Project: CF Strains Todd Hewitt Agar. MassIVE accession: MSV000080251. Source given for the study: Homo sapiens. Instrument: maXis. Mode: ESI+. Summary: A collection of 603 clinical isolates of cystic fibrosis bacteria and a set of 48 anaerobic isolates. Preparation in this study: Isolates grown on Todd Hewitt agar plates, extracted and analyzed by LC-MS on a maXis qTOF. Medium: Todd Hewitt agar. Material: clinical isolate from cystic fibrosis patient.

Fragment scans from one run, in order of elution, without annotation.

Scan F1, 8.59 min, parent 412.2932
BEGIN PEAKS
299.2594 / 999
129.1009 / 651
372.1743 / 616
300.2632 / 517
301.1189 / 500
299.0942 / 395
111.1138 / 372
266.0860 / 372
164.9213 / 366
258.2728 / 360
309.0357 / 360
101.0592 / 354
203.1360 / 343
410.4734 / 343
207.2172 / 337
214.1840 / 331
172.0557 / 320
389.3537 / 302
END PEAKS

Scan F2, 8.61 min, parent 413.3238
BEGIN PEAKS
413.3250 / 999
299.2609 / 117
111.0908 / 92
120.0804 / 90
301.1607 / 87
123.1164 / 81
179.1443 / 73
203.1482 / 71
105.0324 / 68
153.0649 / 67
130.0877 / 66
175.1544 / 66
301.1181 / 66
327.0950 / 66
326.2569 / 64
145.1039 / 63
248.1539 / 62
411.4771 / 62
END PEAKS

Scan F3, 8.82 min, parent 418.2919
BEGIN PEAKS
418.2922 / 999
306.1613 / 166
399.3759 / 148
169.0515 / 143
109.1027 / 141
112.0774 / 141
186.1203 / 134
84.0794 / 127
149.0257 / 127
307.1611 / 125
175.0381 / 121
301.1150 / 121
120.0844 / 114
332.9072 / 114
185.0073 / 109
231.1770 / 109
416.2439 / 109
216.1242 / 107
END PEAKS

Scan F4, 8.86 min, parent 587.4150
BEGIN PEAKS
587.4181 / 999
418.2142 / 195
234.1487 / 186
280.1504 / 171
530.3442 / 151
416.1931 / 147
421.2670 / 147
216.1435 / 145
478.2553 / 141
175.1148 / 126
235.1297 / 126
585.3869 / 123
217.1254 / 119
245.1815 / 117
197.0740 / 115
203.0857 / 115
358.2159 / 110
411.2350 / 110
END PEAKS

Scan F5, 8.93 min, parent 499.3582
BEGIN PEAKS
499.3590 / 999
335.2173 / 164
497.3585 / 55
243.1185 / 54
163.1160 / 48
171.0659 / 46
265.1382 / 45
222.2666 / 45
89.0637 / 44
452.1802 / 40
239.0903 / 39
311.2512 / 39
336.2309 / 39
496.8311 / 39
133.0883 / 37
207.0880 / 37
399.2054 / 36
176.0813 / 35
END PEAKS

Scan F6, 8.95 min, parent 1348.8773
BEGIN PEAKS
685.4349 / 999
686.4388 / 514
687.4409 / 229
685.3663 / 91
1348.8953 / 79
686.5430 / 63
686.2579 / 62
686.0274 / 59
703.4432 / 55
688.4493 / 52
664.4601 / 48
80.9467 / 47
663.4333 / 45
685.8087 / 45
685.3235 / 43
END PEAKS

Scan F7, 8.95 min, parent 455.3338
BEGIN PEAKS
455.3332 / 999
250.1145 / 87
176.0761 / 74
283.2605 / 61
139.1460 / 60
396.4657 / 55
158.0977 / 54
233.1370 / 53
123.0941 / 51
352.3604 / 51
345.1620 / 49
443.8199 / 49
159.0064 / 49
453.4495 / 48
317.7841 / 47
453.0094 / 47
111.9029 / 45
174.1400 / 45
END PEAKS

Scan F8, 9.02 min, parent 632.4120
BEGIN PEAKS
632.4167 / 999
572.3929 / 319
573.3992 / 291
461.2830 / 245
520.2882 / 243
348.1431 / 240
251.0886 / 225
132.0994 / 195
363.1778 / 190
459.2630 / 190
80.9484 / 170
359.2335 / 170
175.1276 / 159
244.1331 / 157
186.1611 / 154
155.0777 / 149
390.1458 / 149
630.3937 / 149
END PEAKS

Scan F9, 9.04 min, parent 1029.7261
BEGIN PEAKS
367.2801 / 999
685.4348 / 405
686.4365 / 401
368.2830 / 299
687.4333 / 209
365.1339 / 131
365.2248 / 126
367.2039 / 122
369.4207 / 103
366.2560 / 92
368.4224 / 90
370.1813 / 80
188.2032 / 75
369.2916 / 73
1027.2941 / 73
216.9547 / 72
572.5178 / 72
305.2475 / 70
END PEAKS

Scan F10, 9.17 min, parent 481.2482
BEGIN PEAKS
481.2439 / 999
156.9897 / 116
209.0867 / 111
107.1020 / 109
275.0862 / 108
128.0615 / 106
479.3214 / 100
201.1860 / 91
284.2616 / 89
425.1942 / 84
445.3201 / 84
131.0437 / 81
105.0322 / 80
165.1355 / 77
236.0415 / 69
149.1374 / 66
466.4351 / 64
478.4426 / 64
END PEAKS

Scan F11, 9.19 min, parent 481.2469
BEGIN PEAKS
481.2469 / 999
160.9825 / 156
69.9529 / 148
275.0768 / 131
402.1894 / 131
76.0474 / 129
426.1920 / 123
184.0297 / 121
479.5386 / 115
276.0826 / 113
292.0790 / 113
401.1933 / 113
197.9758 / 108
215.0820 / 108
465.4177 / 108
195.1387 / 106
313.1722 / 106
479.3427 / 102
END PEAKS

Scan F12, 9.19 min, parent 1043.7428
BEGIN PEAKS
685.4344 / 999
686.4380 / 462
687.4412 / 114
END PEAKS

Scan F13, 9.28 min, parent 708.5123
BEGIN PEAKS
607.3923 / 999
495.2686 / 932
551.3284 / 740
552.3290 / 641
663.4488 / 557
664.4990 / 459
496.2699 / 346
608.3889 / 332
664.4481 / 318
381.2994 / 279
134.9825 / 217
554.3248 / 205
340.3188 / 189
673.5007 / 189
706.5093 / 183
422.4281 / 180
211.0866 / 175
334.2910 / 166
END PEAKS

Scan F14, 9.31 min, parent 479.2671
BEGIN PEAKS
479.2703 / 999
423.2206 / 151
224.0542 / 146
163.1463 / 133
176.0284 / 133
477.3257 / 126
184.8898 / 121
221.8133 / 114
162.9103 / 107
185.0939 / 103
477.4410 / 103
364.1785 / 101
421.2068 / 101
305.0917 / 91
280.9930 / 89
394.3504 / 87
297.0103 / 80
461.4210 / 80
END PEAKS

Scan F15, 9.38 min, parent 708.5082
BEGIN PEAKS
607.3881 / 999
663.4471 / 724
495.2677 / 675
551.3257 / 660
496.2685 / 484
608.3943 / 394
552.3284 / 231
664.4490 / 221
609.3978 / 175
708.4999 / 166
467.3281 / 162
439.1974 / 147
553.3298 / 141
232.1330 / 125
327.8340 / 125
117.0948 / 123
184.0700 / 123
192.1263 / 123
END PEAKS

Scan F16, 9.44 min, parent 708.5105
BEGIN PEAKS
607.3860 / 999
551.3255 / 740
663.4541 / 542
495.2672 / 517
664.4554 / 360
608.3958 / 226
108.0870 / 174
552.3261 / 174
439.2043 / 144
687.4962 / 110
287.1816 / 109
188.1027 / 108
553.3437 / 100
325.8432 / 88
175.1293 / 83
607.4888 / 82
205.1102 / 81
564.4930 / 81
END PEAKS

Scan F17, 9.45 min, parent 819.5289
BEGIN PEAKS
685.4352 / 999
157.0825 / 533
686.4360 / 412
156.1365 / 125
713.4493 / 125
327.0249 / 121
605.6091 / 117
158.0847 / 111
685.5471 / 110
158.1126 / 108
175.1354 / 102
301.1082 / 100
737.4628 / 98
783.5740 / 96
439.2871 / 94
550.3483 / 94
158.0551 / 93
709.4566 / 93
END PEAKS

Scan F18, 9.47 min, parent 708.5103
BEGIN PEAKS
663.4488 / 999
551.3265 / 885
607.3892 / 789
495.2644 / 768
552.3365 / 463
608.3971 / 436
664.4577 / 341
117.0895 / 189
278.2238 / 162
297.1506 / 156
335.1705 / 152
687.4668 / 152
705.5068 / 143
384.2971 / 139
469.0400 / 133
204.1574 / 131
583.4003 / 129
186.1285 / 127
END PEAKS

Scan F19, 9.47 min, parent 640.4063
BEGIN PEAKS
640.4079 / 999
200.1207 / 473
145.0890 / 427
203.1284 / 339
637.3917 / 263
229.1442 / 252
310.8091 / 252
87.0442 / 244
233.1755 / 244
434.2970 / 244
262.1745 / 240
515.3122 / 236
203.8110 / 233
383.1094 / 233
473.0915 / 233
638.5775 / 213
517.3409 / 206
638.4032 / 206
END PEAKS

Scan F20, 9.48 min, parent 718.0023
BEGIN PEAKS
663.4479 / 999
607.3954 / 567
117.0921 / 268
233.1719 / 257
716.4805 / 245
255.1528 / 243
291.2212 / 205
716.4485 / 203
578.5159 / 198
505.3203 / 194
447.2895 / 184
331.7184 / 180
715.4493 / 180
640.3779 / 177
157.1028 / 173
186.1257 / 168
525.8400 / 163
264.1805 / 161
END PEAKS

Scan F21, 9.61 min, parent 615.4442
BEGIN PEAKS
615.4407 / 999
613.3386 / 147
87.0490 / 98
414.3280 / 91
375.2054 / 82
133.0837 / 79
347.2996 / 79
144.0773 / 78
612.9031 / 76
223.0585 / 74
589.9056 / 73
417.2707 / 70
89.0599 / 67
565.0232 / 67
612.4296 / 65
613.4327 / 65
134.0867 / 64
177.1088 / 64
END PEAKS

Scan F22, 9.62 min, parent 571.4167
BEGIN PEAKS
571.4169 / 999
568.3737 / 95
133.0837 / 80
403.2043 / 80
514.6048 / 74
123.1160 / 71
201.1324 / 65
238.1413 / 65
301.1357 / 65
182.0948 / 63
456.3321 / 60
184.8840 / 58
323.2110 / 58
107.0505 / 57
178.1712 / 57
508.8039 / 57
569.3190 / 57
239.9855 / 55
END PEAKS

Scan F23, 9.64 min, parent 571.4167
BEGIN PEAKS
571.4158 / 999
133.0857 / 112
569.3248 / 108
330.1420 / 84
343.1403 / 80
326.1650 / 75
166.0872 / 71
285.0767 / 67
173.1366 / 65
471.7137 / 64
106.0902 / 63
199.1358 / 63
569.3887 / 63
287.1564 / 60
195.1250 / 59
98.0108 / 58
403.1991 / 57
515.3871 / 57
END PEAKS

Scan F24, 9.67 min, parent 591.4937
BEGIN PEAKS
591.4946 / 999
588.5532 / 363
309.3242 / 265
479.2591 / 253
115.0730 / 173
311.3078 / 171
382.2776 / 164
560.4490 / 161
235.1689 / 159
184.1270 / 156
199.1329 / 154
545.4579 / 154
531.3616 / 149
221.0856 / 147
192.1705 / 144
264.2745 / 144
515.8640 / 144
148.0591 / 142
END PEAKS

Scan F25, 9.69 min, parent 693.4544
BEGIN PEAKS
693.4552 / 999
607.3949 / 354
506.3439 / 320
551.3269 / 253
691.4427 / 246
691.5252 / 206
227.1273 / 172
132.1154 / 161
635.2775 / 157
505.3456 / 152
608.3861 / 152
248.1219 / 146
663.4470 / 146
285.8121 / 141
460.8746 / 141
406.1422 / 139
551.5094 / 137
176.1392 / 134
END PEAKS

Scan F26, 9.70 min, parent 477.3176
BEGIN PEAKS
477.3177 / 999
365.1969 / 442
312.2967 / 315
153.0552 / 306
311.2909 / 265
154.0580 / 212
239.1792 / 201
475.3690 / 194
110.0557 / 189
305.1818 / 157
419.3848 / 155
199.1244 / 148
254.7158 / 144
313.3306 / 139
423.4167 / 137
389.2048 / 135
292.2603 / 132
254.1323 / 130
END PEAKS

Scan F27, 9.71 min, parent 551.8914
BEGIN PEAKS
254.1379 / 999
236.1267 / 802
252.1231 / 707
234.1121 / 609
249.1216 / 390
272.1485 / 352
549.3687 / 348
208.1349 / 313
549.4349 / 313
549.2107 / 267
218.1225 / 246
550.3914 / 239
115.0708 / 236
253.0686 / 236
357.3592 / 236
548.3724 / 232
206.1178 / 229
379.2439 / 229
END PEAKS

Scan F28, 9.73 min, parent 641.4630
BEGIN PEAKS
477.3192 / 999
478.3189 / 590
280.1531 / 545
639.4151 / 377
298.1631 / 334
584.3889 / 284
235.1324 / 281
281.1555 / 271
365.1841 / 271
133.0883 / 261
244.1289 / 253
262.1496 / 249
581.4398 / 223
531.3249 / 208
129.0736 / 206
639.4514 / 206
260.1262 / 196
283.2631 / 196
END PEAKS

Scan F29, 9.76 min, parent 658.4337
BEGIN PEAKS
607.3862 / 999
551.3238 / 454
87.0440 / 342
658.4263 / 323
186.1203 / 312
215.1404 / 312
447.1256 / 304
244.1671 / 285
237.1330 / 282
409.2609 / 274
118.0929 / 270
458.7856 / 248
164.0770 / 244
258.9370 / 244
578.6136 / 244
200.1243 / 237
429.3318 / 237
276.1488 / 229
END PEAKS

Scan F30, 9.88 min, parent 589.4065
BEGIN PEAKS
199.1311 / 999
413.2661 / 210
301.1428 / 132
156.9524 / 111
414.2675 / 109
200.1349 / 102
117.0928 / 97
587.4685 / 91
276.1722 / 87
105.0729 / 85
133.0883 / 85
543.3801 / 85
571.4446 / 83
256.2253 / 81
290.9062 / 79
291.2420 / 79
531.3527 / 78
270.2707 / 74
END PEAKS

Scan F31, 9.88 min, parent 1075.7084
BEGIN PEAKS
685.4344 / 999
413.2672 / 498
686.4443 / 395
687.4383 / 246
412.0611 / 120
414.2687 / 110
684.3363 / 103
687.5383 / 96
186.1231 / 91
856.8810 / 81
686.5274 / 80
701.4156 / 76
851.5938 / 76
628.3074 / 73
416.7960 / 71
748.4629 / 68
274.8556 / 66
681.0795 / 66
END PEAKS

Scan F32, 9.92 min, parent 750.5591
BEGIN PEAKS
607.3873 / 999
663.4481 / 723
608.3898 / 699
88.1127 / 617
413.2608 / 557
551.3307 / 380
664.4561 / 375
495.2708 / 363
552.3331 / 329
609.3870 / 317
746.4989 / 307
687.4649 / 290
747.4990 / 213
686.4645 / 189
253.2275 / 186
318.0219 / 184
89.1126 / 174
115.0754 / 174
END PEAKS

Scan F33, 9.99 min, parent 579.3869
BEGIN PEAKS
579.3857 / 999
577.3726 / 342
465.2441 / 270
467.2641 / 220
326.2987 / 167
528.8029 / 137
511.2776 / 135
439.3162 / 122
271.0031 / 121
174.0768 / 117
311.2966 / 117
255.1593 / 112
373.1711 / 110
364.1822 / 108
325.1258 / 106
576.8814 / 106
140.0878 / 103
242.2791 / 101
END PEAKS

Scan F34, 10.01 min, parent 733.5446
BEGIN PEAKS
733.5447 / 999
175.1306 / 239
589.5161 / 198
503.3179 / 178
160.1089 / 167
117.0903 / 154
233.1252 / 150
201.1639 / 143
256.8212 / 141
491.9389 / 139
89.0582 / 137
337.9542 / 137
105.0731 / 130
116.0820 / 130
206.1369 / 130
292.2216 / 130
417.9095 / 130
176.9981 / 124
END PEAKS

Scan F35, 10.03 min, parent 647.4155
BEGIN PEAKS
645.4915 / 999
647.4135 / 431
235.1369 / 134
281.1384 / 134
263.1257 / 78
264.1294 / 71
158.1003 / 67
506.3505 / 63
605.5906 / 63
88.1096 / 61
588.3973 / 61
184.0922 / 60
188.1112 / 60
320.1987 / 59
199.1164 / 58
312.3222 / 58
538.3361 / 58
203.0488 / 56
END PEAKS

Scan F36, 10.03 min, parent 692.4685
BEGIN PEAKS
689.5141 / 999
692.4719 / 751
690.5211 / 741
632.4512 / 499
610.4622 / 199
551.5037 / 183
690.4461 / 155
498.3464 / 151
631.3364 / 149
643.4166 / 149
186.8917 / 147
319.2141 / 139
340.2064 / 139
341.1777 / 139
611.4606 / 137
633.4556 / 137
107.9679 / 135
265.2486 / 127
END PEAKS

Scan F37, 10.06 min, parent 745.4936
BEGIN PEAKS
745.4957 / 999
551.3624 / 276
663.4820 / 256
685.4724 / 247
491.3429 / 189
607.3890 / 187
664.4875 / 180
445.2650 / 137
663.4502 / 134
459.3517 / 130
186.1201 / 127
574.3604 / 125
608.3931 / 124
281.2494 / 112
389.2543 / 112
742.4818 / 110
742.9988 / 110
361.2401 / 108
END PEAKS

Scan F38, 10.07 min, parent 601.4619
BEGIN PEAKS
601.4622 / 999
599.4517 / 119
599.5344 / 85
184.9747 / 81
467.7148 / 77
191.1190 / 76
281.1060 / 76
240.8853 / 74
421.2471 / 74
288.1894 / 68
435.3456 / 68
175.1326 / 67
226.9556 / 67
442.4004 / 67
531.8834 / 67
336.2668 / 65
284.9957 / 64
401.2489 / 64
END PEAKS

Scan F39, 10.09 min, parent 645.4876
BEGIN PEAKS
645.4904 / 999
443.2994 / 236
175.1351 / 209
477.5506 / 194
394.3378 / 188
265.1634 / 185
642.3053 / 182
587.3809 / 180
582.4733 / 176
642.9011 / 176
413.2675 / 170
534.3782 / 170
451.3805 / 165
342.7792 / 159
489.3036 / 159
519.3815 / 155
258.0609 / 153
269.0622 / 150
END PEAKS

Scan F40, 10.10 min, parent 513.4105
BEGIN PEAKS
513.4098 / 999
283.2628 / 92
257.2698 / 62
152.0721 / 44
283.3236 / 42
457.2894 / 41
162.1220 / 40
510.8414 / 40
220.0904 / 38
74.9110 / 37
128.0524 / 36
254.2527 / 36
381.8032 / 35
401.2151 / 34
413.2744 / 34
469.3070 / 34
242.9013 / 32
371.1614 / 32
END PEAKS

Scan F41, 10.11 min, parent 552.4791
BEGIN PEAKS
550.6260 / 999
550.5616 / 214
353.3307 / 167
95.0867 / 162
80.9609 / 158
256.2600 / 153
175.0275 / 149
164.1966 / 144
549.4622 / 142
142.0734 / 140
173.0841 / 140
133.0842 / 138
414.8092 / 135
90.0305 / 133
298.3375 / 129
453.0001 / 129
185.1019 / 126
265.1558 / 126
END PEAKS

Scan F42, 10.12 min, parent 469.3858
BEGIN PEAKS
469.3864 / 999
467.1997 / 37
392.4619 / 32
204.9993 / 31
151.1128 / 30
386.1040 / 29
200.9803 / 29
198.9601 / 28
116.0552 / 27
390.2518 / 26
262.0172 / 25
199.9726 / 24
282.9727 / 24
242.9635 / 24
288.9970 / 24
467.3658 / 24
467.5521 / 24
343.1261 / 23
END PEAKS

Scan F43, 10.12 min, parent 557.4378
BEGIN PEAKS
557.4379 / 999
555.3827 / 110
458.2852 / 69
166.0923 / 67
87.0454 / 62
117.0906 / 62
169.8305 / 62
554.8721 / 62
231.1003 / 61
348.1858 / 60
190.0490 / 59
232.1212 / 59
534.6892 / 59
378.7953 / 58
488.0480 / 58
269.8199 / 57
428.2001 / 52
517.7892 / 52
END PEAKS

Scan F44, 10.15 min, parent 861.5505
BEGIN PEAKS
415.1739 / 999
471.2371 / 984
527.2997 / 757
581.2351 / 507
528.3040 / 391
472.2394 / 350
637.2985 / 265
731.4171 / 248
416.1757 / 242
563.2247 / 235
619.2889 / 224
861.5523 / 192
529.3082 / 182
675.3459 / 148
676.3558 / 127
638.3051 / 112
582.2363 / 108
620.2912 / 104
END PEAKS

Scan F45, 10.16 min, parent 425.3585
BEGIN PEAKS
425.3580 / 999
423.2078 / 37
387.0728 / 36
242.2819 / 32
208.7790 / 29
220.9168 / 29
251.0958 / 29
381.8730 / 27
78.9876 / 26
159.1891 / 25
218.8651 / 22
423.8051 / 22
338.3405 / 20
422.8398 / 20
290.2923 / 19
342.2313 / 19
103.9003 / 18
418.4813 / 18
END PEAKS

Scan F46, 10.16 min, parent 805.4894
BEGIN PEAKS
415.1770 / 999
471.2406 / 771
416.1768 / 661
527.2999 / 521
528.3005 / 463
163.1116 / 433
472.2407 / 424
581.2404 / 305
267.1257 / 265
619.2920 / 228
563.2313 / 205
731.4229 / 205
471.3085 / 193
407.9345 / 182
728.5170 / 179
473.2383 / 175
276.7369 / 165
302.7001 / 165
END PEAKS

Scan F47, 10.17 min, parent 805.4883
BEGIN PEAKS
415.1730 / 999
471.2396 / 729
527.2971 / 669
472.2362 / 298
117.0941 / 234
416.1741 / 229
675.3475 / 227
529.2964 / 199
233.1717 / 195
267.1157 / 190
528.3006 / 186
563.2344 / 179
186.1256 / 170
262.3133 / 163
803.6136 / 163
599.4996 / 158
788.5456 / 158
803.5458 / 158
END PEAKS

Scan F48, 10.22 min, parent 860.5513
BEGIN PEAKS
860.5498 / 999
199.1269 / 171
415.1708 / 163
162.1250 / 150
164.9187 / 144
267.0421 / 142
200.1248 / 140
415.2154 / 126
831.7043 / 126
203.1297 / 124
689.3129 / 124
184.8834 / 122
380.1935 / 119
175.1306 / 117
750.9626 / 117
824.3536 / 117
215.1176 / 115
219.0453 / 115
END PEAKS

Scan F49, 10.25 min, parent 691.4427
BEGIN PEAKS
688.4704 / 999
689.4792 / 884
691.4429 / 652
231.1481 / 219
632.4252 / 209
251.0902 / 186
628.4502 / 176
290.1352 / 152
579.3177 / 151
516.3248 / 123
687.4876 / 122
269.1043 / 121
219.1801 / 119
108.0834 / 118
349.2659 / 103
345.1985 / 99
299.2035 / 97
225.1449 / 96
END PEAKS

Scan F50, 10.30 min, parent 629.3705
BEGIN PEAKS
629.3704 / 999
584.4542 / 144
544.3487 / 133
627.4245 / 133
196.0613 / 123
117.0902 / 121
371.1644 / 115
459.2955 / 115
321.2831 / 114
79.0157 / 112
291.1188 / 112
179.1113 / 110
115.0769 / 103
369.1794 / 103
500.3539 / 101
239.0557 / 99
320.0513 / 99
190.0018 / 97
END PEAKS

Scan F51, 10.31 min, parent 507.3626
BEGIN PEAKS
507.3596 / 999
505.3379 / 294
395.2402 / 207
505.3822 / 186
393.2231 / 175
83.1143 / 169
225.1146 / 139
318.7837 / 139
485.3590 / 137
339.2079 / 135
95.0886 / 133
109.1026 / 131
137.1271 / 125
504.3650 / 122
168.1377 / 118
205.0417 / 118
329.9358 / 118
207.1021 / 114
END PEAKS

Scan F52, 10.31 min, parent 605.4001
BEGIN PEAKS
605.4040 / 999
602.4437 / 496
603.4113 / 442
495.2577 / 310
545.3906 / 241
437.2169 / 174
166.0588 / 159
551.3292 / 157
403.2386 / 155
433.2578 / 153
381.2052 / 147
276.1543 / 145
327.2260 / 140
545.4463 / 138
87.0453 / 136
547.3672 / 134
179.0752 / 132
422.2556 / 132
END PEAKS

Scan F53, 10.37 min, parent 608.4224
BEGIN PEAKS
605.4019 / 999
606.4085 / 541
608.4216 / 419
545.3829 / 206
225.0746 / 191
207.0608 / 172
587.0320 / 146
237.2251 / 137
606.5084 / 137
138.0927 / 132
311.2899 / 132
392.4306 / 132
354.3244 / 124
380.9846 / 122
437.2482 / 122
86.0984 / 120
437.0030 / 120
233.1734 / 119
END PEAKS

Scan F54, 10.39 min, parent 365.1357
BEGIN PEAKS
284.2908 / 999
308.3023 / 688
183.1952 / 650
138.9071 / 603
224.8977 / 556
338.3454 / 528
145.0584 / 471
227.0852 / 471
184.8916 / 462
96.9081 / 452
285.2952 / 415
238.7958 / 396
361.9068 / 368
324.3100 / 349
226.2502 / 339
298.1084 / 339
94.0026 / 330
284.3561 / 273
END PEAKS

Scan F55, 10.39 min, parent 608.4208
BEGIN PEAKS
605.4000 / 999
608.4240 / 658
606.4039 / 617
606.9175 / 190
606.4659 / 181
177.1251 / 160
87.0455 / 153
231.2018 / 153
239.0585 / 153
225.0647 / 151
380.7525 / 151
132.1011 / 144
189.1023 / 144
472.9763 / 142
222.0507 / 138
254.1395 / 138
99.9154 / 136
241.1362 / 136
END PEAKS

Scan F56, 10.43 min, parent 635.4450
BEGIN PEAKS
633.4279 / 999
635.4460 / 667
419.2368 / 542
363.1735 / 533
523.3200 / 434
283.2587 / 306
475.2971 / 297
371.1499 / 290
409.1721 / 246
284.8146 / 236
240.2379 / 227
521.3168 / 220
105.0687 / 217
307.0999 / 214
206.8933 / 204
224.0630 / 204
573.5081 / 204
311.2929 / 198
END PEAKS

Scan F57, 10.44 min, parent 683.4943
BEGIN PEAKS
683.4976 / 999
665.4600 / 321
203.1248 / 278
519.3674 / 270
645.3511 / 244
277.1803 / 215
390.2435 / 212
510.7740 / 201
663.4448 / 199
288.1862 / 193
496.3388 / 193
229.1413 / 191
156.9199 / 188
392.2567 / 180
296.8868 / 178
342.2131 / 178
512.3539 / 178
267.1876 / 175
END PEAKS

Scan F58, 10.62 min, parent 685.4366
BEGIN PEAKS
685.4337 / 999
683.4380 / 259
645.3702 / 108
406.2069 / 104
476.3106 / 103
525.3626 / 93
516.3749 / 87
87.0464 / 82
157.1070 / 82
186.1423 / 82
117.0923 / 79
516.8494 / 77
351.2495 / 74
292.2167 / 73
499.4049 / 73
541.4175 / 73
616.7463 / 73
418.2502 / 71
END PEAKS

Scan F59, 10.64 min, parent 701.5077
BEGIN PEAKS
701.5070 / 999
157.1253 / 292
589.3845 / 260
698.4517 / 207
699.9779 / 207
177.1186 / 165
459.3105 / 148
142.9377 / 144
119.0847 / 135
117.0925 / 133
229.1389 / 127
133.0817 / 125
139.1485 / 123
699.2337 / 123
399.2101 / 122
344.1807 / 120
633.4014 / 120
659.3447 / 120
END PEAKS

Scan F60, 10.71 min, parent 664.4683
BEGIN PEAKS
551.3329 / 999
607.3886 / 833
664.4765 / 680
495.2627 / 611
552.3318 / 418
662.4910 / 385
661.4582 / 368
446.3221 / 342
440.2250 / 315
440.1924 / 302
311.2900 / 256
143.0326 / 242
144.0735 / 229
162.0591 / 229
609.4046 / 226
133.0655 / 222
552.3787 / 219
417.3647 / 202
END PEAKS

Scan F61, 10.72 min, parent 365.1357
BEGIN PEAKS
261.2265 / 999
114.0900 / 884
135.1189 / 845
138.9046 / 819
184.8887 / 756
115.0966 / 717
176.0682 / 717
109.1028 / 692
206.0853 / 692
220.0997 / 679
154.1559 / 653
209.2221 / 653
363.3221 / 653
324.3311 / 602
335.2149 / 602
284.2988 / 577
319.3028 / 512
324.3597 / 461
END PEAKS

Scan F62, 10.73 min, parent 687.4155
BEGIN PEAKS
687.4124 / 999
685.4328 / 222
267.1067 / 82
87.0398 / 58
435.2841 / 53
117.0906 / 51
113.1301 / 49
133.0929 / 49
417.2507 / 47
684.4382 / 46
107.9699 / 46
461.2803 / 46
187.1361 / 45
640.4089 / 44
403.8741 / 43
425.3255 / 42
511.8265 / 42
326.1485 / 41
END PEAKS

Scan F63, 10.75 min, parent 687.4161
BEGIN PEAKS
687.4153 / 999
685.4351 / 401
684.4451 / 80
233.1735 / 77
341.2032 / 55
203.1507 / 52
380.2363 / 51
670.3214 / 50
243.0195 / 48
275.1624 / 48
123.0831 / 48
354.2315 / 48
445.3080 / 45
315.1919 / 44
531.3439 / 44
186.1260 / 43
231.1653 / 43
411.3837 / 43
END PEAKS

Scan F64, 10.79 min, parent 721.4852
BEGIN PEAKS
721.4855 / 999
719.4601 / 487
341.1576 / 254
268.0898 / 245
719.4030 / 237
685.4304 / 233
703.4019 / 223
267.0885 / 221
221.0855 / 193
331.2189 / 181
422.2802 / 179
263.1577 / 160
719.6617 / 157
186.1175 / 155
323.1465 / 155
285.0939 / 150
425.7637 / 148
510.9852 / 148
END PEAKS

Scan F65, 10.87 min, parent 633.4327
BEGIN PEAKS
633.4346 / 999
521.3046 / 188
631.3931 / 150
409.1815 / 143
523.3185 / 135
205.1217 / 121
311.1917 / 117
577.3649 / 115
520.8383 / 112
540.0627 / 112
311.2934 / 108
123.0544 / 104
409.2413 / 104
515.3406 / 104
276.1623 / 102
311.0835 / 102
270.1826 / 101
337.3510 / 101
END PEAKS

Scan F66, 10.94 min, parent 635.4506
BEGIN PEAKS
635.4501 / 999
633.4327 / 206
523.3237 / 201
521.3080 / 143
524.3258 / 75
451.2518 / 58
632.4019 / 50
266.8896 / 50
522.3112 / 47
531.3677 / 46
226.9745 / 42
410.1577 / 41
220.9561 / 39
297.1791 / 39
339.1542 / 38
169.9139 / 38
603.2405 / 38
345.2328 / 35
END PEAKS

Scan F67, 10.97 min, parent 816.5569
BEGIN PEAKS
816.5608 / 999
815.0448 / 365
814.5339 / 247
274.7077 / 213
362.1613 / 185
482.2078 / 180
233.1711 / 178
165.1128 / 171
454.2419 / 171
236.1367 / 166
200.1332 / 157
401.2382 / 155
157.0822 / 150
175.0332 / 148
391.2870 / 148
240.0568 / 146
87.0418 / 143
286.2061 / 139
END PEAKS

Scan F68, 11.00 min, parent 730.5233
BEGIN PEAKS
730.5240 / 999
728.5095 / 295
237.0697 / 228
618.3934 / 199
727.4605 / 164
727.9751 / 164
195.1019 / 145
686.4434 / 126
233.1763 / 113
489.4384 / 112
87.0494 / 107
728.4337 / 103
238.0870 / 94
284.9971 / 94
591.3718 / 94
222.2228 / 93
230.2569 / 93
183.0609 / 89
END PEAKS

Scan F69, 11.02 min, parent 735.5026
BEGIN PEAKS
735.5038 / 999
733.4917 / 688
732.5314 / 263
175.1337 / 244
675.4820 / 214
733.5463 / 183
732.5729 / 155
678.4496 / 153
731.5103 / 153
239.0910 / 150
353.2281 / 144
116.0823 / 142
186.1294 / 130
467.8123 / 130
649.4135 / 128
733.6693 / 128
115.0792 / 126
195.1072 / 126
END PEAKS

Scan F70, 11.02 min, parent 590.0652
BEGIN PEAKS
587.5493 / 999
588.5505 / 565
317.2399 / 151
577.6177 / 149
230.9818 / 147
380.7573 / 139
313.2057 / 137
327.3344 / 133
176.0701 / 130
175.1416 / 126
157.1001 / 124
352.8882 / 124
588.2496 / 120
587.4026 / 118
265.1005 / 116
273.1096 / 116
517.3892 / 116
283.1680 / 114
END PEAKS

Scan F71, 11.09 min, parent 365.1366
BEGIN PEAKS
314.3145 / 999
320.0890 / 999
237.0911 / 955
184.1680 / 911
183.1900 / 881
184.8879 / 793
132.9947 / 764
362.0849 / 735
80.9451 / 691
256.2993 / 676
303.1272 / 676
312.3283 / 646
312.3615 / 632
162.9921 / 602
176.0159 / 573
306.1145 / 573
363.3646 / 514
363.3230 / 455
END PEAKS

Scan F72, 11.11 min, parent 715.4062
BEGIN PEAKS
669.3997 / 999
670.4017 / 436
713.4454 / 211
217.0860 / 175
165.9201 / 168
711.5331 / 166
525.3463 / 161
648.4263 / 161
185.0770 / 151
671.3873 / 149
522.0390 / 147
140.9545 / 142
475.2546 / 142
175.0296 / 137
208.8876 / 137
231.1581 / 135
460.2885 / 135
569.4339 / 135
END PEAKS

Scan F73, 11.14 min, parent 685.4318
BEGIN PEAKS
685.4293 / 999
683.4343 / 362
95.0843 / 148
351.2323 / 146
423.7830 / 144
215.1306 / 140
683.5370 / 137
215.1598 / 129
255.9758 / 127
261.1766 / 123
258.8206 / 119
266.9265 / 117
311.2916 / 117
339.2833 / 117
264.8422 / 115
265.9628 / 112
295.1602 / 112
323.1165 / 110
END PEAKS

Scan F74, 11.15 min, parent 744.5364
BEGIN PEAKS
744.5347 / 999
117.0929 / 192
301.7198 / 136
423.2626 / 130
313.2120 / 128
742.3369 / 125
301.2194 / 117
186.1344 / 113
200.1249 / 109
309.2805 / 109
632.4114 / 109
380.2446 / 104
458.2847 / 102
331.2019 / 97
661.4785 / 97
684.4813 / 97
701.5172 / 97
258.1706 / 96
END PEAKS
